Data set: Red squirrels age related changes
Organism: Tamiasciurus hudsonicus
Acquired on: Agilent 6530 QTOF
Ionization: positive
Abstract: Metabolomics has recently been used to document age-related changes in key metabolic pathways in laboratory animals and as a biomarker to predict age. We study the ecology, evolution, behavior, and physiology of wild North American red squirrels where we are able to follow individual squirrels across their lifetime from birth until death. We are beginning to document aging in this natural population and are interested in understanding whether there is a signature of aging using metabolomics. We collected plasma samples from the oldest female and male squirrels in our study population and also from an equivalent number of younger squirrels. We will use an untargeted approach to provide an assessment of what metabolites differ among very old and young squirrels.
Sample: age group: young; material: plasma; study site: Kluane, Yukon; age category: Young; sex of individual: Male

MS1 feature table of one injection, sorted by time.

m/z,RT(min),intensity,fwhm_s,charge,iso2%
796.976,22.36,4.3e3,4,2,-
813.495,22.36,3.6e3,2,-,-
831.446,22.36,3.2e3,3,-,-
649.444,22.36,2.8e3,4,-,-
815.994,22.36,2.7e3,3,2,-
826.486,22.36,2.6e3,3,-,-
297.244,22.36,2.4e3,4,-,-
300.142,22.36,2.3e3,4,-,-
821.978,22.36,2.2e3,8,2,-
301.642,22.37,9.2e3,3,2,-
565.329,22.37,7.0e3,4,2,-
329.178,22.37,5.4e3,5,1,-
307.197,22.37,5.2e3,4,1,-
302.641,22.37,4.7e3,4,2,-
300.641,22.37,4.2e3,3,2,-
561.395,22.37,3.7e3,5,-,-
574.314,22.37,3.5e3,4,2,-
551.323,22.37,3.4e3,3,-,-
595.368,22.37,3.1e3,3,-,-
368.425,22.37,2.8e3,4,-,-
584.310,22.37,2.5e3,3,-,-
141.959,22.38,1.2e4,5,-,-
341.266,22.38,1.0e4,3,1,-
586.310,22.38,5.0e3,4,1,-
648.387,22.38,3.3e3,3,-,-
336.322,22.38,3.3e3,3,-,-
630.309,22.38,3.2e3,4,-,-
299.258,22.38,3.1e3,4,-,-
462.299,22.38,3.0e3,3,-,-
484.433,22.38,2.2e3,3,-,-
600.269,22.38,2.1e3,5,-,-
304.655,22.39,1.3e4,2,2,-
385.292,22.39,1.2e4,3,1,-
145.955,22.39,1.1e4,5,-,-
99.969,22.39,1.0e4,5,-,-
140.995,22.39,8.5e3,5,-,-
321.239,22.39,5.8e3,3,-,-
101.965,22.39,4.9e3,5,-,-
576.288,22.39,4.5e3,3,-,-
305.245,22.39,4.4e3,3,-,-
